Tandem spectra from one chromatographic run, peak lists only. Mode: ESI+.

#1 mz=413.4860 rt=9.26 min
(413.486,100.00) | (109.093,24.41) | (97.090,21.69) | (395.471,5.27) | (123.114,3.88) | (81.091,2.89) | (411.468,2.21) | (110.096,2.01) | (83.108,1.58) | (123.148,1.50)

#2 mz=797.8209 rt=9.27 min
(797.820,100.00) | (283.336,4.42) | (794.872,3.93) | (255.298,3.66) | (793.858,3.58) | (795.848,1.69) | (284.343,1.52) | (312.378,1.22) | (541.511,0.85) | (256.304,0.77)

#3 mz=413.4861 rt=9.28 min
(413.486,100.00) | (109.094,21.11) | (97.091,19.70) | (123.114,4.37) | (395.470,4.33) | (83.072,2.34) | (110.097,1.93) | (95.112,1.71) | (81.092,1.47) | (411.468,1.39)

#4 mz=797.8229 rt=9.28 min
(797.820,100.00) | (793.864,7.79) | (794.866,3.64) | (255.299,2.59) | (256.302,2.21) | (284.334,1.84) | (283.338,1.79) | (795.853,1.21) | (569.541,0.92) | (217.250,0.73)

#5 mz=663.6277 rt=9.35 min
(663.627,100.00) | (607.552,95.65) | (439.320,64.99) | (495.395,61.08) | (608.555,42.70) | (551.472,42.41) | (327.163,34.03) | (383.240,27.08) | (496.398,17.81) | (440.323,17.70)

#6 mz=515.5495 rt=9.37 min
(143.054,100.00) | (89.029,18.12) | (161.068,12.48) | (329.299,9.53) | (115.052,8.95) | (144.057,6.63) | (90.033,4.27) | (179.083,2.36) | (133.067,2.20)

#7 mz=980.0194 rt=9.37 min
(283.337,100.00) | (311.374,24.83) | (284.342,20.28) | (255.298,18.57) | (256.304,7.06) | (312.379,5.85) | (340.416,4.90) | (339.414,4.75) | (313.390,3.51) | (109.129,2.72)

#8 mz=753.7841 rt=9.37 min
(753.782,100.00) | (283.337,2.52) | (525.519,2.24) | (122.140,1.95) | (663.563,1.86) | (169.145,1.57) | (215.232,1.48) | (81.092,1.43) | (743.611,1.38) | (395.473,1.33)

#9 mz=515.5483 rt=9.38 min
(143.053,100.00) | (89.030,33.86) | (329.299,12.68) | (161.068,8.89) | (115.052,7.53) | (144.056,6.84) | (105.028,3.71) | (145.051,2.32)

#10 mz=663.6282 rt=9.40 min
(663.628,100.00) | (607.550,97.31) | (439.317,65.38) | (495.395,56.40) | (551.474,39.79) | (383.242,39.26) | (327.163,32.91) | (608.554,32.89) | (496.400,26.00) | (440.319,15.98)

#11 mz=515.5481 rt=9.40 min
(143.053,100.00) | (89.029,19.97) | (161.069,13.27) | (115.052,8.90) | (144.057,8.12) | (329.302,6.77) | (145.052,3.27) | (179.085,3.07) | (87.049,2.88) | (91.025,2.18)

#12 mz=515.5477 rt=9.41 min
(143.053,100.00) | (89.030,18.18) | (329.302,12.45) | (161.070,10.26) | (115.051,9.32) | (144.056,6.14) | (145.050,3.82) | (330.304,3.26) | (133.067,2.59)

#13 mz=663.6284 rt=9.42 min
(663.630,100.00) | (607.551,82.37) | (495.396,80.37) | (439.320,74.27) | (327.165,55.27) | (383.239,45.09) | (551.474,41.70) | (608.557,36.69) | (440.319,29.98) | (496.403,22.18)

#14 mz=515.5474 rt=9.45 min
(143.053,100.00) | (89.029,27.69) | (329.302,18.10) | (161.068,11.19) | (115.051,9.61) | (144.058,8.07) | (179.084,6.39) | (145.050,4.98) | (116.054,3.40) | (162.079,2.75)

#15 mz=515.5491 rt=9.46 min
(143.054,100.00) | (89.029,32.50) | (115.053,12.78) | (329.296,12.01) | (161.068,11.63) | (144.061,5.70) | (145.052,3.77) | (105.028,3.31) | (107.047,2.93) | (129.105,2.69)

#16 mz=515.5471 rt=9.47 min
(143.053,100.00) | (89.029,18.23) | (329.300,13.32) | (145.048,12.27) | (115.051,11.80) | (144.057,9.82) | (161.062,8.87) | (107.044,4.34) | (162.078,3.97) | (90.036,3.49)

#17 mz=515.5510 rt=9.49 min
(89.029,100.00) | (143.054,87.89) | (87.057,25.59) | (115.056,23.57) | (161.071,20.54) | (144.053,16.16) | (123.042,12.79) | (133.065,12.79) | (105.018,11.79) | (201.215,11.45)

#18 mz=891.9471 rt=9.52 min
(283.337,100.00) | (284.341,21.42) | (311.375,15.27) | (255.299,15.10) | (312.378,3.90) | (256.303,2.55) | (285.339,2.30)

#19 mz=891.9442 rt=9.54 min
(283.337,100.00) | (255.299,16.97) | (311.376,16.71) | (284.341,14.78) | (312.378,4.23) | (256.301,2.97)

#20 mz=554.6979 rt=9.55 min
(536.679,100.00) | (537.684,48.27) | (554.694,44.95) | (538.684,9.48) | (135.117,8.50) | (268.338,7.26) | (95.109,6.52) | (165.115,6.28) | (519.676,5.79) | (534.660,5.79)

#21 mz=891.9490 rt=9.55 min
(283.337,100.00) | (284.344,20.74) | (311.376,20.35) | (255.298,19.90) | (312.380,8.23) | (256.305,5.57)

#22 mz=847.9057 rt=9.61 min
(283.338,100.00) | (284.343,15.12) | (311.376,13.02) | (255.300,12.56) | (285.346,3.89) | (312.378,3.60) | (256.303,2.79)

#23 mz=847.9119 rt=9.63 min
(283.339,100.00) | (255.298,18.74) | (284.343,17.47) | (311.376,15.34) | (285.349,3.18) | (256.302,3.12)

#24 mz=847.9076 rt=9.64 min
(283.339,100.00) | (311.377,21.66) | (284.342,18.62) | (255.299,15.23) | (285.352,2.62) | (81.092,2.27) | (312.381,2.08)

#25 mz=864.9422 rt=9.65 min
(283.339,100.00) | (864.945,52.10) | (255.300,26.93) | (311.379,16.88) | (284.342,10.88) | (312.381,5.33) | (593.442,4.23) | (256.308,3.79) | (461.353,3.57) | (460.347,3.13)

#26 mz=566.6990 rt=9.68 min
(548.683,100.00) | (549.685,41.70) | (530.667,29.35) | (119.111,23.94) | (237.860,23.17) | (269.292,18.53) | (117.098,15.83) | (123.148,12.74) | (268.331,11.58) | (222.184,11.20)

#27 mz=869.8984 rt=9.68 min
(869.901,100.00) | (533.398,21.67) | (593.430,19.85) | (592.424,9.88) | (460.355,8.53) | (283.338,7.71) | (534.399,7.54) | (461.353,7.06) | (594.436,6.41) | (459.339,6.24)

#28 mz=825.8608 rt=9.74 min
(825.863,100.00) | (283.337,2.96) | (823.876,1.86) | (821.912,1.54) | (285.348,0.99) | (311.379,0.82) | (284.344,0.81) | (299.347,0.79) | (312.379,0.65) | (804.853,0.61)

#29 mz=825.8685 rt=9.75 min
(825.863,100.00) | (283.337,5.34) | (822.916,1.95) | (823.865,1.47) | (821.903,1.21) | (311.379,1.06) | (255.300,1.00) | (191.236,0.82) | (823.766,0.76) | (256.308,0.68)

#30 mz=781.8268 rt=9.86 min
(781.824,100.00) | (283.335,1.31) | (777.870,1.20) | (255.303,1.00) | (285.348,0.93) | (311.375,0.87) | (766.877,0.73) | (312.384,0.70) | (525.517,0.60) | (777.796,0.56)

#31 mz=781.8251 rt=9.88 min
(781.826,100.00) | (283.338,1.26) | (284.355,1.16) | (312.377,1.04) | (311.377,0.68) | (285.354,0.67) | (767.863,0.67) | (603.725,0.65) | (283.306,0.54) | (762.949,0.50)

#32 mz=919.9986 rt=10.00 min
(311.378,100.00) | (283.339,24.57) | (312.382,19.74) | (284.341,4.77) | (313.383,2.26)

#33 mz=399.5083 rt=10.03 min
(397.464,100.00) | (109.132,81.54) | (95.112,58.94) | (177.211,55.96) | (149.175,54.79) | (163.189,40.77) | (97.128,34.81) | (107.114,32.74) | (93.097,29.76) | (123.152,29.76)

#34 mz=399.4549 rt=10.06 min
(109.116,100.00) | (95.099,70.56) | (399.456,58.50) | (397.416,50.93) | (191.207,44.14) | (149.151,41.89) | (121.118,40.75) | (189.194,39.23) | (107.099,38.50) | (123.133,35.08)

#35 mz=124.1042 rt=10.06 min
(124.104,100.00) | (123.114,11.96) | (124.057,7.24)

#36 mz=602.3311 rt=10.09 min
(286.069,100.00) | (243.026,19.80) | (287.073,14.05) | (207.005,8.40) | (268.059,8.08) | (584.317,5.39) | (98.984,5.35) | (602.336,4.55) | (142.026,3.93) | (140.991,3.57)

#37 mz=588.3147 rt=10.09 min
(286.069,100.00) | (243.026,22.58) | (268.057,10.49) | (287.064,10.49) | (588.319,9.69) | (86.061,8.18) | (285.245,8.18) | (207.006,7.11) | (303.251,5.15) | (571.294,4.98)

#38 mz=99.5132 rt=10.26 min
(97.010,100.00) | (88.005,21.33) | (98.009,14.99) | (91.969,6.05) | (88.087,5.50) | (93.003,4.54) | (96.006,4.54) | (89.001,4.40) | (87.003,4.26) | (74.938,3.71)

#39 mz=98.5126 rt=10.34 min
(96.010,100.00) | (87.006,61.96) | (97.012,16.21) | (86.027,7.28) | (77.005,7.12) | (95.013,5.91) | (88.953,4.09)

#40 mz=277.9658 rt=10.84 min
(231.932,100.00) | (213.925,68.12) | (253.880,55.27) | (186.938,42.38) | (169.933,40.33) | (204.948,37.96) | (185.932,33.57) | (254.946,24.07) | (203.937,21.35) | (236.932,20.34)

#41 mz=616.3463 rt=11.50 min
(286.068,100.00) | (98.986,23.65) | (616.340,20.28) | (152.071,18.58) | (111.084,15.54) | (438.502,14.53) | (405.834,14.18) | (481.262,14.18) | (170.083,13.85) | (207.098,13.17)

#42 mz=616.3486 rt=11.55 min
(286.070,100.00) | (598.323,17.43) | (142.022,15.28) | (268.051,12.34) | (143.041,11.53) | (266.073,11.53) | (243.010,10.19) | (117.093,9.92) | (324.044,9.92) | (497.388,9.92)

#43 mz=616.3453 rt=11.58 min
(286.069,100.00) | (313.273,11.85) | (288.079,11.05) | (243.028,8.63) | (109.031,8.51) | (268.066,7.25) | (124.077,6.56) | (185.132,5.75) | (292.095,5.64) | (98.988,4.83)

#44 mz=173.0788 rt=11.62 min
(173.079,100.00) | (108.083,10.42) | (83.082,7.41) | (162.032,6.95)

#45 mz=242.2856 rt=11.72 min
(242.286,100.00) | (201.864,10.74) | (226.189,9.39) | (158.093,6.04)

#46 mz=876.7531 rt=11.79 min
(311.294,100.00) | (876.751,30.32) | (312.298,24.87) | (197.082,3.25) | (313.308,3.00) | (95.088,2.98)

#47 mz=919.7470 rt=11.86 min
(311.295,100.00) | (283.263,72.80) | (312.299,17.05) | (284.267,13.73) | (313.300,2.87)

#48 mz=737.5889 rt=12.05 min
(737.590,100.00) | (283.262,7.39) | (284.266,3.49) | (165.091,2.38) | (733.628,2.38) | (734.631,2.35) | (303.282,2.28) | (255.236,1.80) | (159.121,1.69) | (308.096,1.55)

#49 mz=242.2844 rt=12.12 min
(242.287,100.00) | (85.100,30.40) | (220.890,15.91) | (223.218,11.08) | (200.201,10.23) | (86.104,9.66) | (148.090,9.66) | (88.074,7.39) | (226.190,4.54)

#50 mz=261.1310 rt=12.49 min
(261.130,100.00) | (86.095,11.94) | (255.903,11.94) | (249.914,9.68) | (231.891,9.36) | (241.889,9.36) | (208.877,9.03) | (113.963,8.39) | (151.902,7.10) | (241.851,6.45)

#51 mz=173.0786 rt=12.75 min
(173.078,100.00) | (126.973,29.69) | (131.952,28.96) | (149.940,23.30) | (150.014,22.94) | (125.968,15.42) | (167.955,13.54) | (149.959,12.78) | (122.012,12.03) | (126.920,12.03)

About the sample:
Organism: Homo sapiens
Instrument: maXis
Preparation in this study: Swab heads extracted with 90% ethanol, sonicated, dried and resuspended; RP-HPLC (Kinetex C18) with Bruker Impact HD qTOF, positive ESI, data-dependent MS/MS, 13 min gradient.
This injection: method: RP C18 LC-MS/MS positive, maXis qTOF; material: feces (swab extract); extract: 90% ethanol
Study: AMG 500 antibiotics 09222016
Accession: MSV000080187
